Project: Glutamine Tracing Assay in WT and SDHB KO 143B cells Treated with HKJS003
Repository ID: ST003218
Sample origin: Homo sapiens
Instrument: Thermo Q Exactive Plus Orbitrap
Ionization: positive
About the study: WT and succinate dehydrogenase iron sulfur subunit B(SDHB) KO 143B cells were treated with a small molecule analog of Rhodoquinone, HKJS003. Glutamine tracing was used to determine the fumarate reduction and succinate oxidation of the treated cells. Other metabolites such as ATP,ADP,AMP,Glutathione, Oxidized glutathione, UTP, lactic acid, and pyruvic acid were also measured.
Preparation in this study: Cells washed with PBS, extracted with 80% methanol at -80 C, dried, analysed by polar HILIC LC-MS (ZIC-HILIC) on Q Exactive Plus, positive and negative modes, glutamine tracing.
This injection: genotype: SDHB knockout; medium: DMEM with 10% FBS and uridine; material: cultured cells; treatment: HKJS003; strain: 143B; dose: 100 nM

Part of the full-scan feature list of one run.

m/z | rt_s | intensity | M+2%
391.342 | 124 | 1.1e5 | -
87.398 | 124 | 1.0e5 | -
113.060 | 124 | 1.0e5 | -
81.393 | 124 | 9.8e4 | -
862.631 | 124 | 9.7e4 | -
692.523 | 124 | 9.0e4 | -
125.000 | 124 | 8.8e4 | -
84.732 | 124 | 8.8e4 | -
194.085 | 124 | 8.5e4 | -
82.732 | 124 | 8.4e4 | -
714.565 | 124 | 7.6e4 | -
319.285 | 124 | 7.2e4 | -
291.253 | 124 | 7.0e4 | -
377.326 | 124 | 6.9e4 | -
78.504 | 124 | 5.9e4 | -
297.243 | 124 | 4.9e4 | -
85.622 | 124 | 4.0e4 | -
280.163 | 124 | 4.0e4 | -
814.633 | 126 | 3.2e5 | 24
732.588 | 126 | 3.2e5 | -
387.180 | 126 | 2.6e5 | -
710.549 | 126 | 1.7e5 | -
404.207 | 126 | 1.7e5 | -
84.508 | 126 | 1.6e5 | -
432.238 | 126 | 1.6e5 | -
246.152 | 126 | 1.6e5 | -
776.580 | 126 | 1.3e5 | -
792.621 | 126 | 1.2e5 | -
243.183 | 126 | 1.2e5 | -
722.593 | 126 | 1.0e5 | -
277.200 | 126 | 9.9e4 | -
236.113 | 126 | 9.6e4 | -
308.280 | 126 | 7.7e4 | -
331.227 | 126 | 7.6e4 | -
83.067 | 126 | 6.8e4 | -
802.627 | 126 | 6.4e4 | -
209.154 | 126 | 6.0e4 | -
731.577 | 126 | 5.8e4 | -
79.953 | 126 | 5.6e4 | -
373.306 | 126 | 5.0e4 | -
345.275 | 127 | 1.9e5 | -
159.065 | 127 | 1.7e5 | -
171.138 | 127 | 1.6e5 | -
664.528 | 127 | 1.1e5 | -
761.221 | 127 | 7.8e4 | -
95.086 | 127 | 6.3e4 | -
721.556 | 127 | 6.2e4 | -
78.175 | 129 | 1.1e5 | -
361.237 | 129 | 8.2e4 | -
729.591 | 129 | 8.2e4 | -
749.582 | 129 | 5.6e4 | -
105.070 | 129 | 5.2e4 | -
78.286 | 129 | 5.1e4 | -
367.132 | 130 | 2.6e5 | -
228.196 | 130 | 2.0e5 | -
721.592 | 130 | 2.0e5 | -
183.078 | 130 | 1.7e5 | -
689.560 | 130 | 1.6e5 | -
288.290 | 130 | 1.1e5 | -
524.299 | 130 | 8.8e4 | -
776.610 | 130 | 6.9e4 | -
343.227 | 130 | 6.5e4 | -
140.011 | 130 | 6.1e4 | -
113.071 | 130 | 4.6e4 | -
673.529 | 130 | 3.8e4 | -
550.387 | 132 | 1.1e5 | -
811.667 | 132 | 9.7e4 | -
369.352 | 132 | 9.3e4 | -
750.619 | 132 | 9.2e4 | -
98.985 | 132 | 9.1e4 | -
172.170 | 132 | 8.9e4 | -
731.606 | 132 | 8.1e4 | -
109.102 | 132 | 7.2e4 | -
634.481 | 132 | 6.8e4 | -
428.374 | 132 | 6.7e4 | -
130.164 | 132 | 6.2e4 | -
251.164 | 132 | 5.5e4 | -
709.596 | 132 | 5.0e4 | -
536.408 | 132 | 4.5e4 | -
233.154 | 132 | 4.3e4 | -
272.132 | 133 | 3.4e5 | -
81.045 | 133 | 2.4e5 | -
221.154 | 133 | 1.4e5 | -
269.165 | 133 | 1.4e5 | -
480.309 | 133 | 1.0e5 | -
161.041 | 133 | 9.8e4 | -
568.340 | 133 | 9.0e4 | -
494.361 | 133 | 6.0e4 | -
316.321 | 133 | 5.3e4 | -
526.315 | 133 | 5.2e4 | -
121.101 | 133 | 5.1e4 | -
508.377 | 134 | 3.7e5 | -
426.358 | 134 | 2.5e5 | -
91.054 | 134 | 1.4e5 | -
123.081 | 134 | 1.4e5 | -
422.174 | 134 | 1.0e5 | -
482.325 | 134 | 9.7e4 | -
438.298 | 134 | 7.5e4 | -
97.065 | 134 | 7.3e4 | -
725.557 | 134 | 5.0e4 | -
536.374 | 134 | 4.9e4 | -
761.619 | 134 | 4.3e4 | -
131.156 | 134 | 3.8e4 | -
434.339 | 136 | 3.6e5 | -
510.393 | 136 | 3.5e5 | -
400.342 | 136 | 2.9e5 | -
307.111 | 136 | 2.8e5 | -
480.345 | 136 | 2.7e5 | -
813.684 | 136 | 2.3e5 | -
436.355 | 136 | 2.0e5 | -
189.069 | 136 | 2.0e5 | -
544.340 | 136 | 1.7e5 | -
251.185 | 136 | 1.4e5 | -
466.330 | 136 | 1.2e5 | -
142.032 | 136 | 1.1e5 | -
691.187 | 136 | 1.1e5 | -
438.169 | 136 | 1.1e5 | -
510.357 | 136 | 1.0e5 | -
546.356 | 136 | 1.0e5 | -
506.360 | 136 | 8.3e4 | -
365.207 | 136 | 7.0e4 | -
408.195 | 136 | 6.6e4 | -
258.279 | 136 | 6.3e4 | -
379.070 | 136 | 4.9e4 | -
515.413 | 136 | 4.1e4 | -
758.222 | 137 | 2.6e5 | -
520.338 | 137 | 1.3e5 | -
408.324 | 137 | 1.3e5 | -
399.358 | 137 | 9.5e4 | -
398.327 | 137 | 8.5e4 | -
317.189 | 137 | 7.2e4 | -
608.385 | 137 | 6.0e4 | -
571.261 | 137 | 5.4e4 | -
494.325 | 139 | 2.8e5 | -
353.048 | 139 | 1.2e5 | -
500.354 | 139 | 8.4e4 | -
508.342 | 139 | 8.2e4 | -
191.130 | 139 | 4.2e4 | -
371.327 | 140 | 3.6e5 | -
230.248 | 140 | 2.4e5 | -
274.274 | 140 | 1.9e5 | -
372.310 | 140 | 8.0e4 | -
518.322 | 140 | 6.8e4 | -
380.337 | 140 | 5.5e4 | -
377.326 | 140 | 5.1e4 | -
702.537 | 140 | 4.2e4 | -
468.309 | 142 | 1.8e5 | -
287.081 | 142 | 1.7e5 | -
303.174 | 142 | 7.0e4 | -
564.360 | 142 | 5.3e4 | -
268.264 | 142 | 5.2e4 | -
272.107 | 142 | 4.5e4 | -
244.191 | 143 | 3.3e5 | -
190.050 | 143 | 2.1e5 | -
432.281 | 143 | 1.6e5 | -
298.274 | 143 | 1.5e5 | -
476.307 | 143 | 1.3e5 | -
815.695 | 143 | 6.6e4 | -
130.164 | 143 | 5.8e4 | -
280.264 | 143 | 5.6e4 | -
289.249 | 143 | 4.9e4 | -
760.618 | 143 | 4.9e4 | -
118.090 | 143 | 3.8e4 | -
213.149 | 143 | 3.3e4 | -
240.232 | 145 | 2.2e5 | -
388.254 | 145 | 2.1e5 | -
272.259 | 145 | 1.1e5 | -
212.118 | 145 | 8.1e4 | -
190.090 | 145 | 6.5e4 | -
190.032 | 145 | 6.3e4 | -
286.274 | 145 | 5.2e4 | -
188.144 | 145 | 4.8e4 | -
119.084 | 145 | 4.3e4 | -
762.219 | 145 | 3.7e4 | -
556.443 | 145 | 2.9e4 | -
156.139 | 146 | 1.7e5 | -
760.221 | 146 | 1.4e5 | -
246.243 | 146 | 1.2e5 | -
265.112 | 146 | 8.0e4 | -
245.186 | 146 | 6.1e4 | -
164.074 | 146 | 5.9e4 | -
423.289 | 146 | 4.5e4 | -
344.228 | 148 | 2.6e5 | -
219.113 | 148 | 1.4e5 | -
832.241 | 148 | 1.3e5 | 61
202.217 | 148 | 7.7e4 | -
183.149 | 148 | 4.3e4 | -
184.061 | 149 | 2.0e5 | -
265.130 | 149 | 7.9e4 | -
316.285 | 149 | 6.4e4 | -
185.201 | 149 | 6.1e4 | -
138.091 | 149 | 5.5e4 | -
327.202 | 149 | 5.2e4 | -
254.248 | 149 | 5.0e4 | -
512.416 | 149 | 3.9e4 | -
229.155 | 149 | 3.8e4 | -
436.342 | 149 | 3.6e4 | -
180.102 | 150 | 3.9e5 | -
176.074 | 150 | 3.3e5 | -
573.239 | 150 | 2.8e5 | -
300.202 | 150 | 2.5e5 | -
283.175 | 150 | 2.2e5 | -
353.117 | 150 | 2.1e5 | -
202.086 | 150 | 1.5e5 | -
196.097 | 150 | 1.5e5 | -
284.197 | 150 | 1.4e5 | -
302.306 | 150 | 1.1e5 | -
281.096 | 150 | 1.1e5 | -
158.118 | 150 | 7.2e4 | -
302.196 | 150 | 6.5e4 | -
114.111 | 150 | 5.1e4 | -
140.107 | 150 | 4.6e4 | -
520.509 | 150 | 4.2e4 | -
167.107 | 150 | 3.9e4 | -
240.123 | 150 | 3.8e4 | -
210.113 | 150 | 3.4e4 | -
239.139 | 152 | 3.8e5 | -
528.180 | 152 | 2.7e5 | -
261.069 | 152 | 1.9e5 | -
194.081 | 152 | 1.7e5 | -
256.176 | 152 | 1.3e5 | -
292.108 | 152 | 8.8e4 | -
186.113 | 152 | 8.1e4 | -
222.112 | 152 | 7.7e4 | -
261.121 | 152 | 5.4e4 | -
208.097 | 152 | 4.4e4 | -
326.378 | 152 | 4.4e4 | -
174.113 | 152 | 4.0e4 | -
527.272 | 152 | 3.6e4 | -
515.170 | 153 | 7.5e4 | -
232.170 | 153 | 2.6e4 | -
133.080 | 155 | 3.6e4 | -
145.097 | 155 | 3.1e4 | -
200.092 | 155 | 2.7e4 | -
95.061 | 156 | 3.4e5 | -
118.091 | 156 | 5.4e4 | -
118.083 | 156 | 4.2e4 | -
352.075 | 156 | 3.7e4 | -
126.103 | 156 | 3.5e4 | -
100.040 | 156 | 2.9e4 | -
192.138 | 158 | 1.2e5 | -
167.016 | 158 | 5.7e4 | -
212.033 | 158 | 3.3e4 | -
223.123 | 159 | 1.1e5 | -
118.082 | 159 | 5.1e4 | -
186.059 | 159 | 4.0e4 | -
126.128 | 159 | 3.0e4 | -
134.071 | 159 | 2.9e4 | -
129.066 | 159 | 2.9e4 | -
120.066 | 159 | 2.6e4 | -
267.145 | 161 | 3.0e5 | -
160.082 | 161 | 6.4e4 | -
130.155 | 161 | 5.6e4 | -
425.138 | 161 | 3.8e4 | -
214.099 | 161 | 3.6e4 | -
225.173 | 161 | 3.4e4 | -
144.048 | 161 | 3.3e4 | -
558.277 | 161 | 2.9e4 | -
211.181 | 161 | 2.7e4 | -
222.149 | 161 | 2.6e4 | -
105.070 | 161 | 2.5e4 | -
183.092 | 162 | 4.1e4 | -
158.165 | 162 | 2.4e4 | -
159.100 | 162 | 2.3e4 | -
161.073 | 164 | 3.9e4 | -
136.112 | 164 | 3.8e4 | -
125.038 | 164 | 3.2e4 | -
152.017 | 164 | 2.8e4 | -
154.098 | 164 | 2.3e4 | -
130.065 | 165 | 5.2e4 | -
708.512 | 165 | 4.5e4 | -
126.066 | 165 | 3.3e4 | -
177.113 | 165 | 3.2e4 | -
72.045 | 165 | 2.6e4 | -
115.070 | 165 | 2.6e4 | -
319.055 | 165 | 2.4e4 | -
128.954 | 167 | 2.9e5 | -
172.097 | 167 | 6.4e4 | -
105.063 | 167 | 3.3e4 | -
162.058 | 168 | 1.3e5 | -
369.429 | 168 | 3.6e4 | -
84.045 | 168 | 3.2e4 | -
178.036 | 168 | 2.9e4 | -
227.164 | 168 | 2.4e4 | -
76.040 | 168 | 2.4e4 | -
178.114 | 169 | 5.0e4 | -
118.082 | 169 | 4.7e4 | -
188.111 | 169 | 2.7e4 | -
722.505 | 169 | 2.7e4 | -
363.311 | 169 | 2.4e4 | -
312.363 | 171 | 1.6e5 | -
332.331 | 171 | 8.6e4 | -
234.185 | 171 | 2.4e4 | -
182.118 | 171 | 2.0e4 | -
169.076 | 172 | 2.7e5 | -
351.330 | 172 | 3.1e4 | -
75.094 | 172 | 3.0e4 | -
134.081 | 172 | 2.8e4 | -
161.096 | 172 | 2.4e4 | -
113.060 | 172 | 2.1e4 | -
168.123 | 174 | 4.4e4 | -
188.129 | 174 | 3.3e4 | -
326.378 | 174 | 3.2e4 | -
100.040 | 174 | 2.3e4 | -
560.471 | 175 | 7.1e4 | -
151.087 | 175 | 4.1e4 | -
538.390 | 175 | 3.3e4 | -
291.102 | 175 | 3.1e4 | -
185.129 | 177 | 2.9e4 | -
615.488 | 177 | 2.7e4 | -
251.201 | 177 | 2.5e4 | -
130.154 | 178 | 5.5e4 | -
89.060 | 178 | 4.8e4 | -
147.055 | 178 | 4.3e4 | -
476.307 | 178 | 3.0e4 | -
152.100 | 178 | 2.7e4 | -
175.050 | 178 | 2.5e4 | -
206.139 | 180 | 1.6e5 | -
263.082 | 180 | 6.4e4 | -
305.303 | 180 | 3.3e4 | -
909.258 | 180 | 3.2e4 | -
678.479 | 180 | 2.6e4 | -
301.088 | 181 | 2.4e5 | -
144.102 | 181 | 2.6e4 | -
163.112 | 181 | 2.5e4 | -
339.264 | 181 | 2.4e4 | -
306.300 | 181 | 2.2e4 | -
161.071 | 183 | 1.6e5 | -
906.259 | 183 | 5.6e4 | -
137.065 | 183 | 3.6e4 | -
297.090 | 183 | 2.5e4 | -
299.094 | 184 | 2.8e5 | -
284.331 | 184 | 1.1e5 | -
171.186 | 184 | 7.5e4 | -
137.059 | 184 | 4.3e4 | -
191.130 | 184 | 4.2e4 | -
576.466 | 184 | 3.7e4 | -
527.435 | 184 | 3.6e4 | -
159.100 | 184 | 2.9e4 | -
127.123 | 184 | 2.5e4 | -
141.066 | 184 | 2.2e4 | -
412.190 | 184 | 2.1e4 | -
198.186 | 184 | 2.1e4 | -
304.300 | 186 | 1.5e5 | -
283.122 | 186 | 5.5e4 | -
313.366 | 186 | 4.1e4 | -
523.601 | 186 | 3.4e4 | -
139.053 | 186 | 2.9e4 | -
234.185 | 186 | 2.3e4 | -
177.139 | 186 | 2.3e4 | -
302.085 | 187 | 6.9e4 | -
150.128 | 187 | 2.0e4 | -
473.305 | 188 | 2.4e4 | -
659.514 | 188 | 2.1e4 | -
218.081 | 190 | 1.8e5 | -
395.356 | 190 | 3.2e4 | -
406.263 | 190 | 2.8e4 | -
150.092 | 190 | 2.7e4 | -
265.130 | 190 | 2.4e4 | -
980.278 | 191 | 2.5e4 | -
244.264 | 193 | 4.9e4 | -
130.155 | 193 | 4.8e4 | -
192.069 | 193 | 4.0e4 | -
214.253 | 193 | 2.8e4 | -
137.108 | 193 | 2.3e4 | -
180.138 | 193 | 2.0e4 | -
146.060 | 194 | 3.4e5 | -
260.186 | 194 | 3.2e4 | -
634.453 | 194 | 2.9e4 | -
153.091 | 194 | 2.5e4 | -
556.442 | 196 | 4.1e4 | -
163.123 | 196 | 3.0e4 | -
101.116 | 196 | 2.6e4 | -
120.048 | 197 | 5.8e4 | -
168.102 | 197 | 2.7e4 | -
232.191 | 197 | 2.5e4 | -
764.598 | 197 | 2.2e4 | -
75.100 | 199 | 2.5e5 | -
124.053 | 199 | 1.1e5 | -
237.135 | 199 | 9.3e4 | -
483.409 | 199 | 3.6e4 | -
154.123 | 199 | 2.9e4 | -
415.001 | 199 | 2.8e4 | -
269.248 | 199 | 2.5e4 | -
96.064 | 199 | 2.5e4 | -
183.113 | 199 | 2.4e4 | -
355.063 | 200 | 2.3e5 | -
178.115 | 200 | 8.8e4 | -
164.082 | 200 | 7.9e4 | -
399.027 | 200 | 7.7e4 | -
235.119 | 200 | 7.3e4 | -
140.082 | 200 | 5.4e4 | -
159.161 | 200 | 2.0e4 | -
91.055 | 202 | 2.4e5 | -
167.085 | 202 | 8.4e4 | -
119.049 | 202 | 6.6e4 | -
119.061 | 202 | 5.8e4 | -
228.196 | 202 | 3.9e4 | -
150.059 | 202 | 3.5e4 | -
114.055 | 202 | 3.4e4 | -
